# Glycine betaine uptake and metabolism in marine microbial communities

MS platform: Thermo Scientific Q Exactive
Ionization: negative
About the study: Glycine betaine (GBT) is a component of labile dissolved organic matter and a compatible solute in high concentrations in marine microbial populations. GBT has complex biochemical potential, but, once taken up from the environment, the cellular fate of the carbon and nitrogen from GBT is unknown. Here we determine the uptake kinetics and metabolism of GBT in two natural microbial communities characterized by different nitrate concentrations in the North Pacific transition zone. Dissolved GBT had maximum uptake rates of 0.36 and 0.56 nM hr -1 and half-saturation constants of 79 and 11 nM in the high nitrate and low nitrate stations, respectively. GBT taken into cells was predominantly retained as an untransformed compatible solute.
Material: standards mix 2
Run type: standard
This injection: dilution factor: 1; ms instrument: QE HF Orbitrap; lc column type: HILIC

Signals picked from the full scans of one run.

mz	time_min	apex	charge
133.0510	18.16	5.1e5	-
123.0554	18.16	4.6e5	-
90.0086	18.16	4.6e5	-
159.0670	18.16	4.4e5	-
124.0507	18.16	4.0e5	-
147.0668	18.16	3.5e5	-
172.0622	18.16	3.0e5	-
144.0559	18.16	2.9e5	-
227.9863	18.16	2.5e5	-
99.9247	18.19	1.3e5	-
61.0099	18.24	2.2e5	-
63.9995	18.24	1.9e5	-
137.9396	18.25	6.3e5	-
112.9981	18.25	1.2e5	-
184.9374	18.27	4.7e5	-
61.0359	18.27	2.6e5	-
71.0127	18.27	1.4e5	-
139.9372	18.28	1.1e5	-
163.0618	18.30	5.7e5	-
82.0399	18.30	4.1e5	-
175.0619	18.30	3.4e5	-
108.0192	18.30	3.1e5	-
114.0186	18.30	2.0e5	-
173.0825	18.30	1.6e5	-
164.0457	18.30	1.3e5	-
136.0507	18.31	6.2e5	-
66.0086	18.31	5.4e5	-
134.0351	18.31	4.9e5	-
107.0240	18.31	4.7e5	-
130.0401	18.31	4.7e5	-
122.0349	18.31	4.5e5	-
60.9669	18.31	4.3e5	-
110.0349	18.31	3.5e5	-
95.0240	18.31	3.3e5	-
121.0397	18.31	3.1e5	-
187.0620	18.31	2.9e5	-
135.0555	18.31	2.2e5	-
93.0083	18.31	2.0e5	-
111.0189	18.31	1.6e5	-
94.0287	18.31	1.5e5	-
190.0730	18.31	1.1e5	-
147.0304	18.31	9.1e4	-
137.9396	18.33	4.9e5	-
61.0050	18.33	2.6e5	-
192.9630	18.33	1.6e5	-
146.0352	18.33	1.4e5	-
246.9300	18.33	1.2e5	-
210.0592	18.35	1.3e5	-
186.9329	18.38	1.9e5	-
129.0547	18.39	1.9e5	-
102.0267	18.41	1.1e5	-
134.9720	18.41	8.9e4	-
116.9334	18.42	1.3e5	-
109.9409	18.45	3.3e5	-
171.1384	18.45	1.7e5	-
101.0345	18.45	1.4e5	-
215.0739	18.45	1.4e5	-
60.9671	18.47	5.1e5	-
107.0371	18.47	1.6e5	-
113.0346	18.47	1.5e5	-
72.0079	18.47	1.4e5	-
112.9982	18.47	1.4e5	-
120.0194	18.47	1.3e5	-
280.9056	18.47	1.2e5	-
140.0456	18.47	1.1e5	-
61.0269	18.50	3.4e5	-
160.0508	18.53	1.7e5	-
150.0301	18.53	1.2e5	-
214.0804	18.53	1.1e5	-
122.0349	18.55	6.5e5	-
157.0511	18.55	6.3e5	-
150.0665	18.55	5.2e5	-
90.0086	18.55	4.1e5	-
137.0347	18.55	2.7e5	-
202.0731	18.55	2.6e5	-
172.0622	18.55	2.5e5	-
119.0241	18.55	2.4e5	-
190.0730	18.55	2.1e5	-
198.0780	18.55	2.0e5	-
93.0083	18.55	1.9e5	-
161.0461	18.55	1.9e5	-
133.0398	18.55	1.9e5	-
152.0457	18.55	1.8e5	-
108.0557	18.55	1.3e5	-
61.0274	18.56	3.7e5	-
61.0358	18.56	2.0e5	-
75.9934	18.58	3.2e5	-
226.0542	18.59	1.9e5	-
190.9745	18.61	1.5e5	-
63.9995	18.63	1.8e5	-
61.0098	18.64	2.1e5	-
246.9300	18.64	1.5e5	-
111.9364	18.66	1.2e5	-
252.9555	18.67	1.3e5	-
222.9148	18.67	1.0e5	-
188.9539	18.67	9.2e4	-
280.9056	18.69	9.6e4	-
152.9827	18.72	4.3e5	-
96.0556	18.72	1.5e5	-
165.0187	18.73	1.7e5	-
60.9766	18.73	1.6e5	-
99.0188	18.80	2.8e5	-
139.0503	18.80	1.6e5	-
173.0826	18.80	1.4e5	-
61.0099	18.81	2.4e5	-
175.0619	18.83	4.5e5	-
65.9973	18.83	3.1e5	-
111.0189	18.83	2.3e5	-
173.0462	18.83	2.3e5	-
174.9649	18.83	1.7e5	-
116.9334	18.83	1.4e5	-
60.9671	18.84	5.8e5	-
61.0049	18.84	2.7e5	-
138.0187	18.84	1.4e5	-
102.0549	18.84	1.3e5	-
60.9474	18.86	2.7e5	-
171.1384	18.86	1.5e5	-
99.0077	18.86	1.4e5	-
123.0190	18.88	1.2e5	-
134.9809	18.89	1.2e5	-
213.0729	18.91	1.7e5	-
187.0620	18.92	2.2e5	-
160.0508	18.92	1.6e5	-
177.0776	18.97	3.7e5	-
97.0396	18.97	3.2e5	-
152.0457	18.97	2.1e5	-
93.0083	18.97	1.8e5	-
135.0555	18.97	1.7e5	-
66.0086	18.99	5.5e5	-
227.9872	18.99	2.0e5	-
210.0591	18.99	1.1e5	-
65.9973	19.00	3.2e5	-
192.9757	19.00	1.6e5	-
110.0237	19.00	1.4e5	-
339.9048	19.02	9.8e4	-
206.9522	19.03	1.3e5	-
192.9631	19.03	1.2e5	-
227.9838	19.05	2.3e5	-
186.9328	19.06	1.7e5	-
112.9982	19.06	1.5e5	-
60.9797	19.09	2.2e5	-
89.0232	19.09	1.6e5	-
115.0026	19.09	1.1e5	-
71.0127	19.11	1.7e5	-
165.0186	19.11	1.7e5	-
252.9555	19.11	1.6e5	-
63.9995	19.11	1.2e5	-
133.9841	19.11	1.1e5	-
164.0823	19.11	8.6e4	-
138.0663	19.13	2.7e5	-
85.0283	19.13	1.2e5	-
87.0188	19.14	1.5e5	-
107.0240	19.16	4.6e5	-
99.0189	19.16	3.1e5	-
202.0731	19.16	2.2e5	-
94.0287	19.16	1.8e5	-
150.0303	19.16	1.7e5	-
198.0780	19.16	1.5e5	-
60.7634	19.19	1.3e5	-
60.9792	19.20	2.0e5	-
190.9744	19.23	1.2e5	-
61.0033	19.28	2.0e5	-
192.9632	19.28	1.2e5	-
171.1385	19.28	9.6e4	-
166.0615	19.30	1.5e5	-
118.0400	19.31	5.7e5	-
119.0241	19.31	2.3e5	-
61.9982	19.31	1.9e5	-
135.0555	19.31	1.6e5	-
84.0079	19.31	1.4e5	-
134.0714	19.31	1.4e5	-
146.0351	19.31	1.3e5	-
110.0430	19.31	1.1e5	-
60.8695	19.33	6.4e5	-
61.0271	19.34	3.6e5	-
256.2365	19.34	2.5e5	-
129.0911	19.34	2.0e5	-
258.9481	19.34	1.7e5	-
122.0349	19.36	6.2e5	-
172.0623	19.36	2.4e5	-
137.0347	19.36	2.2e5	-
146.0715	19.36	2.1e5	-
140.0456	19.36	2.0e5	-
139.0504	19.36	1.7e5	-
178.0617	19.36	1.7e5	-
198.0781	19.36	1.5e5	-
215.0739	19.36	1.4e5	-
252.9557	19.36	1.1e5	-
173.0825	19.38	1.5e5	-
127.0503	19.41	1.1e5	-
66.0086	19.45	5.5e5	-
107.0240	19.45	4.5e5	-
99.0189	19.45	3.3e5	-
97.0396	19.45	3.3e5	-
144.0559	19.45	1.7e5	-
112.0394	19.45	1.4e5	-
131.0354	19.47	5.3e5	-
107.0433	19.47	3.3e5	-
61.0271	19.47	3.2e5	-
177.0775	19.47	3.0e5	-
90.0086	19.47	2.6e5	-
173.0462	19.47	1.9e5	-
60.9788	19.50	2.4e5	-
238.9487	19.50	2.0e5	-
134.9809	19.52	1.3e5	-
72.0079	19.55	1.5e5	-
144.9746	19.55	1.1e5	-
112.9982	19.56	1.7e5	-
188.9540	19.58	1.1e5	-
131.0354	19.60	6.2e5	-
118.0401	19.60	6.0e5	-
90.0086	19.60	3.4e5	-
172.0623	19.60	2.2e5	-
190.0729	19.60	1.9e5	-
201.0779	19.60	1.3e5	-
60.9803	19.63	2.1e5	-
162.9593	19.63	1.3e5	-
89.0133	19.63	1.1e5	-
60.9668	19.64	4.1e5	-
102.0266	19.64	1.2e5	-
100.9845	19.66	5.3e5	-
63.9995	19.66	2.1e5	-
215.0741	19.66	1.2e5	-
110.0431	19.69	1.7e5	-
143.0704	19.69	1.6e5	-
117.0182	19.70	5.9e5	-
61.0097	19.70	2.1e5	-
152.0458	19.70	2.0e5	-
95.0240	19.72	5.3e5	-
65.9972	19.72	4.1e5	-
60.9795	19.72	3.2e5	-
61.0032	19.72	2.8e5	-
127.0503	19.72	2.0e5	-
146.0351	19.72	1.8e5	-
160.0509	19.72	1.7e5	-
100.0393	19.72	1.7e5	-
216.0890	19.72	1.6e5	-
138.0188	19.72	1.3e5	-
154.9715	19.74	2.1e5	-
87.0189	19.74	1.6e5	-
60.9670	19.75	3.7e5	-
60.9567	19.75	3.6e5	-
252.9554	19.75	1.2e5	-
61.0359	19.77	2.5e5	-
210.0592	19.77	1.3e5	-
60.9474	19.80	2.4e5	-
174.9649	19.81	2.0e5	-
61.9982	19.81	1.8e5	-
122.0348	19.83	6.2e5	-
124.0506	19.83	4.5e5	-
60.9669	19.83	3.5e5	-
113.0346	19.83	2.0e5	-
164.0458	19.83	2.0e5	-
185.0824	19.83	1.8e5	-
146.0715	19.83	1.6e5	-
72.9919	19.83	1.4e5	-
100.0029	19.83	1.3e5	-
171.1384	19.86	1.6e5	-
166.0614	19.88	2.2e5	-
133.0398	19.88	1.9e5	-
134.0714	19.88	1.7e5	-
151.0505	19.88	1.4e5	-
120.0192	19.88	1.3e5	-
107.0240	19.89	6.5e5	-
66.0086	19.89	5.3e5	-
108.0192	19.89	5.1e5	-
110.0348	19.89	4.4e5	-
65.9973	19.89	3.0e5	-
96.0080	19.89	3.0e5	-
202.0731	19.89	2.5e5	-
139.0504	19.89	2.0e5	-
173.0826	19.89	1.7e5	-
150.0301	19.89	1.7e5	-
61.0097	19.91	1.9e5	-
84.0192	19.91	1.7e5	-
214.0805	19.91	1.4e5	-
171.1020	19.92	1.2e5	-
61.0271	19.94	3.7e5	-
89.0232	19.95	1.3e5	-
108.0556	19.95	1.2e5	-
135.0555	19.97	9.9e4	-
160.0621	19.99	1.3e5	-
60.9796	20.00	3.1e5	-
171.0669	20.03	5.5e5	-
175.0619	20.03	5.0e5	-
216.0888	20.03	2.1e5	-
61.0058	20.03	2.1e5	-
184.0623	20.03	1.8e5	-
138.0300	20.03	1.7e5	-
116.0243	20.03	1.7e5	-
60.7634	20.03	1.6e5	-
87.0189	20.03	1.5e5	-
165.0775	20.03	1.3e5	-
89.0134	20.03	1.1e5	-
174.0668	20.05	1.1e5	-
90.0086	20.06	6.1e5	-
178.0616	20.06	1.9e5	-
199.1698	20.06	1.1e5	-
99.0077	20.08	1.3e5	-
60.9566	20.10	4.0e5	-
102.0267	20.10	1.4e5	-
60.9671	20.11	4.6e5	-
112.9982	20.11	1.4e5	-
116.9334	20.13	1.6e5	-
148.9611	20.14	1.1e5	-
61.0100	20.16	2.0e5	-
171.1384	20.16	1.6e5	-
286.9226	20.16	1.4e5	-
180.9888	20.16	8.6e4	-
215.0741	20.17	1.3e5	-
107.0240	20.19	5.6e5	-
190.0729	20.19	1.8e5	-
94.0287	20.19	1.8e5	-
112.0393	20.19	1.0e5	-
61.0054	20.21	3.3e5	-
143.0704	20.22	1.0e5	-
292.9058	20.24	1.2e5	-
312.9022	20.25	2.8e5	-
60.9734	20.25	2.0e5	-
247.9120	20.25	1.1e5	-
72.9919	20.27	1.9e5	-
63.9995	20.27	1.7e5	-
60.9671	20.28	6.2e5	-
198.0782	20.28	2.0e5	-
61.0102	20.28	1.9e5	-
85.0284	20.30	1.4e5	-
365.8847	20.32	1.0e5	-
266.9296	20.35	2.1e5	-
250.9207	20.35	1.2e5	-
157.0862	20.35	1.0e5	-
157.0512	20.36	5.9e5	-
171.0669	20.36	5.4e5	-
160.0510	20.36	3.3e5	-
187.0620	20.36	3.0e5	-
89.0133	20.36	2.6e5	-
144.0559	20.36	2.4e5	-
227.9845	20.36	2.3e5	-
173.0827	20.36	2.1e5	-
123.0189	20.36	1.9e5	-
135.0555	20.36	1.9e5	-
210.0784	20.36	1.6e5	-
184.9674	20.36	1.3e5	-
180.9575	20.38	4.1e5	-
61.9911	20.38	1.4e5	-
100.0030	20.38	1.1e5	-
339.9044	20.38	9.1e4	-
228.9318	20.39	4.4e5	-
158.0075	20.39	2.7e5	-
156.9076	20.39	1.8e5	-
127.0503	20.39	1.5e5	-
112.9982	20.39	1.5e5	-
154.9715	20.39	1.4e5	-
306.9218	20.39	1.2e5	-
60.9786	20.41	2.7e5	-
345.8879	20.41	1.2e5	-
165.0187	20.42	1.7e5	-
61.0170	20.44	6.8e5	-
133.0398	20.44	2.9e5	-
372.8934	20.44	1.2e5	-
262.9078	20.44	1.1e5	-
210.0591	20.46	1.2e5	-
144.9746	20.49	3.4e5	-
336.8891	20.49	1.8e5	-
116.9334	20.49	1.4e5	-
160.0621	20.49	1.3e5	-
214.0806	20.49	1.3e5	-
222.9148	20.49	1.1e5	-
60.9671	20.50	5.0e5	-
283.9068	20.50	1.8e5	-
89.0232	20.50	1.6e5	-
99.0077	20.50	9.8e4	-
76.0028	20.53	1.8e5	-
157.0864	20.53	8.2e4	-
122.9665	20.55	5.5e5	-
166.9567	20.55	3.8e5	-
134.0715	20.55	1.4e5	-
61.0271	20.57	3.9e5	-
162.9594	20.58	5.5e5	-
352.8945	20.58	2.6e5	-
69.0082	20.58	1.9e5	-
61.0096	20.58	1.8e5	-
184.0623	20.58	1.4e5	-
110.0236	20.58	1.3e5	-
300.8947	20.58	1.3e5	-
67.0290	20.60	2.7e5	-
202.0731	20.60	2.4e5	-
400.8685	20.60	2.3e5	-
250.9208	20.60	1.7e5	-
139.0504	20.60	1.6e5	-
193.0726	20.60	1.5e5	-
98.0348	20.60	1.5e5	-
138.0300	20.60	1.5e5	-
378.8745	20.60	1.3e5	-
345.8877	20.60	1.3e5	-
331.0006	20.61	1.2e5	-
61.0027	20.63	6.7e5	-
60.9672	20.64	4.2e5	-
334.8967	20.64	2.2e5	-
418.8665	20.64	2.1e5	-
227.9803	20.64	2.1e5	-
